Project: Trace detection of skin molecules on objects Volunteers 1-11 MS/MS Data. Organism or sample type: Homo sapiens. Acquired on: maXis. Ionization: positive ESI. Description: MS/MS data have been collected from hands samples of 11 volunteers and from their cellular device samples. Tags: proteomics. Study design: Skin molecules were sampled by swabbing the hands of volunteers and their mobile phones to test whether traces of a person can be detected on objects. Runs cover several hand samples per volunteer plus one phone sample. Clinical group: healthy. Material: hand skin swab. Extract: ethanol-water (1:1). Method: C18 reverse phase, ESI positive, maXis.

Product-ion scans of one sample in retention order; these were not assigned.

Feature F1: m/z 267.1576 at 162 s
(97.0609,15)
(107.0457,17)
(120.0858,22)
(125.1376,21)
(129.0728,25)
(145.0245,13)
(145.0628,17)
(174.0627,15)
(175.0744,17)
(177.0642,14)
(188.9769,24)
(195.0870,14)
(198.9590,14)
(205.1246,14)
(209.1175,32)
(216.0801,16)
(225.1129,16)
(228.2270,5)
(236.1304,17)
(237.1370,22)
(243.0260,18)
(249.1111,22)
(249.1567,30)
(249.1912,14)
(249.2258,15)
(250.1088,16)
(251.1006,22)
(251.1321,24)
(264.2046,5)
(265.1074,28)
(265.1332,19)
(267.1566,100)

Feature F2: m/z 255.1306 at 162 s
(97.0315,18)
(97.0981,8)
(121.0993,21)
(123.0418,23)
(123.1190,22)
(157.0130,22)
(161.0586,22)
(163.1122,17)
(189.0945,24)
(193.0782,6)
(195.0987,100)
(196.0299,26)
(196.0977,19)
(197.0783,12)
(209.0456,21)
(210.0418,26)
(213.0419,16)
(214.1432,14)
(217.0108,27)
(219.1107,13)
(225.8715,18)
(231.0722,21)
(235.0223,21)
(235.0528,22)
(237.1033,12)
(239.1042,16)
(242.0781,15)
(245.1887,22)
(247.0952,33)
(247.1421,24)
(249.7535,8)
(252.1449,19)

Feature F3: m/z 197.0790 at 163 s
(77.0366,7)
(126.9462,14)
(139.9582,16)
(140.9482,18)
(145.0508,5)
(154.1255,10)
(156.9606,11)
(158.0017,11)
(166.0950,10)
(168.1339,10)
(174.9721,17)
(176.0098,12)
(178.1642,13)
(184.0335,9)
(188.0338,20)
(192.9814,12)
(197.0776,100)

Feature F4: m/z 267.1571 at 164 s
(109.0655,12)
(130.0598,14)
(132.0909,14)
(147.0409,37)
(157.0603,17)
(159.0933,21)
(167.0679,13)
(170.0762,14)
(172.0845,15)
(173.1245,19)
(177.1039,15)
(178.0633,20)
(188.0866,14)
(189.0561,13)
(205.0647,14)
(206.0314,13)
(212.1425,23)
(213.0472,16)
(213.1175,16)
(215.0579,13)
(216.0862,17)
(217.0751,17)
(230.1690,12)
(231.1084,19)
(232.1376,16)
(237.1491,16)
(245.1077,15)
(245.9709,14)
(249.1131,45)
(249.1431,15)
(250.1136,27)
(250.1392,17)
(251.9301,13)
(255.9043,17)
(256.0825,13)
(267.1570,100)

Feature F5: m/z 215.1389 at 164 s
(83.0825,27)
(91.0531,29)
(111.1105,28)
(114.0968,22)
(131.1189,25)
(136.1065,30)
(137.0997,30)
(138.1056,22)
(141.0143,12)
(154.1229,100)
(155.1296,26)
(162.9420,18)
(172.1297,78)
(172.1511,28)
(174.9901,21)
(181.1177,23)
(193.0588,33)
(197.0196,7)
(197.1290,30)
(198.1418,29)
(203.0759,31)
(215.1366,94)

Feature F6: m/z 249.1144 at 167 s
(133.0733,9)
(133.1055,10)
(136.0704,10)
(139.0820,9)
(140.9034,11)
(140.9600,9)
(159.0833,9)
(165.0560,11)
(170.0711,11)
(172.0454,14)
(173.0630,21)
(173.0983,18)
(178.0607,14)
(179.0679,15)
(181.0617,13)
(185.0846,13)
(186.0491,14)
(189.1574,13)
(191.1069,13)
(199.0320,15)
(201.0517,18)
(203.0759,10)
(206.1542,13)
(209.0542,15)
(213.0444,11)
(213.1170,16)
(215.0726,14)
(216.0830,16)
(224.9547,14)
(226.9578,13)
(227.1076,12)
(231.1175,10)
(234.0963,14)
(236.1609,11)
(243.7924,16)
(249.1146,100)

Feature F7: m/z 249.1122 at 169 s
(98.0331,16)
(102.0534,13)
(105.0283,16)
(117.1335,12)
(129.0659,16)
(130.0733,11)
(135.0537,12)
(145.0627,13)
(151.0276,15)
(159.0811,25)
(161.0989,10)
(163.9361,13)
(169.0186,13)
(170.0742,19)
(170.7876,13)
(171.0892,17)
(173.0224,17)
(173.0538,14)
(173.1061,13)
(174.0652,15)
(177.0376,14)
(179.0332,13)
(184.0712,14)
(187.0732,15)
(188.0823,15)
(189.0877,15)
(191.1016,11)
(196.0910,18)
(205.1700,10)
(207.0603,12)
(229.0539,13)
(231.0962,13)
(231.1174,12)
(233.0687,17)
(234.0931,10)
(249.1129,100)

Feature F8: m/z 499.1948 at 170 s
(88.0400,10)
(89.0581,9)
(90.1104,9)
(123.1145,8)
(127.0493,10)
(141.0993,9)
(155.0651,10)
(169.0532,11)
(181.0133,12)
(185.0277,8)
(185.0818,9)
(188.0919,9)
(192.1561,10)
(202.1077,9)
(213.0327,9)
(227.1644,10)
(265.1493,11)
(267.1902,8)
(289.1048,8)
(300.1171,10)
(314.6639,9)
(323.1741,9)
(331.0876,12)
(339.1338,9)
(368.2277,11)
(437.6833,9)
(447.6801,11)
(459.9883,11)
(464.6581,11)
(473.8954,18)
(490.9402,8)
(496.2478,15)
(497.2073,9)
(497.2420,12)
(497.2906,17)
(499.1927,100)

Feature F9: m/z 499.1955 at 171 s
(89.0610,28)
(133.0876,16)
(137.0628,15)
(146.1283,15)
(151.0370,20)
(166.8520,15)
(173.0747,14)
(177.1038,14)
(181.0508,17)
(185.0784,14)
(185.1631,17)
(188.0484,19)
(217.0839,16)
(227.1315,13)
(233.0764,17)
(234.1205,13)
(255.1952,23)
(279.1418,14)
(311.1388,17)
(316.0945,14)
(321.1249,17)
(348.1333,16)
(385.0129,18)
(389.8398,19)
(392.1089,18)
(406.4632,16)
(409.1903,13)
(426.6730,16)
(435.0783,16)
(439.2342,30)
(473.1252,15)
(478.2632,16)
(481.1012,13)
(497.1691,16)
(497.2393,17)
(499.1886,100)

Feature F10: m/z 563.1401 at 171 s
(127.0381,23)
(139.1101,29)
(216.1267,24)
(221.0402,21)
(235.1503,28)
(239.0857,24)
(239.1503,29)
(245.1170,19)
(249.1126,22)
(263.1516,23)
(266.8263,25)
(281.1324,24)
(282.0736,20)
(287.1501,21)
(289.1725,23)
(294.1110,19)
(317.0322,21)
(317.1137,22)
(323.1530,24)
(342.9169,19)
(346.1323,19)
(371.1685,23)
(381.1707,20)
(404.1088,27)
(411.1036,23)
(426.0200,20)
(435.2567,27)
(441.2649,34)
(442.4982,27)
(463.0734,23)
(466.2330,28)
(500.1404,26)
(537.0107,27)
(561.1880,22)
(561.2649,37)
(563.1349,100)

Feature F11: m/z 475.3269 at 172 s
(86.0952,3)
(115.0912,3)
(159.0784,2)
(161.0612,2)
(167.0526,3)
(167.0757,4)
(178.0501,3)
(202.1333,3)
(209.0744,2)
(218.0551,3)
(221.1439,3)
(227.1167,2)
(267.0312,3)
(268.1569,3)
(279.0423,3)
(279.1347,2)
(295.1627,3)
(297.1581,3)
(309.0958,2)
(312.1327,2)
(366.1244,3)
(377.4061,3)
(399.1746,3)
(405.2094,2)
(438.1956,2)
(439.3330,3)
(452.1777,3)
(454.3076,2)
(458.1479,2)
(460.1935,3)
(464.2129,3)
(468.5079,3)
(469.5072,2)
(472.2780,2)
(472.5460,3)
(475.3266,100)

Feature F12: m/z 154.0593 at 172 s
(93.0319,32)
(128.0242,4)
(131.9767,32)
(139.0375,28)
(154.0603,100)
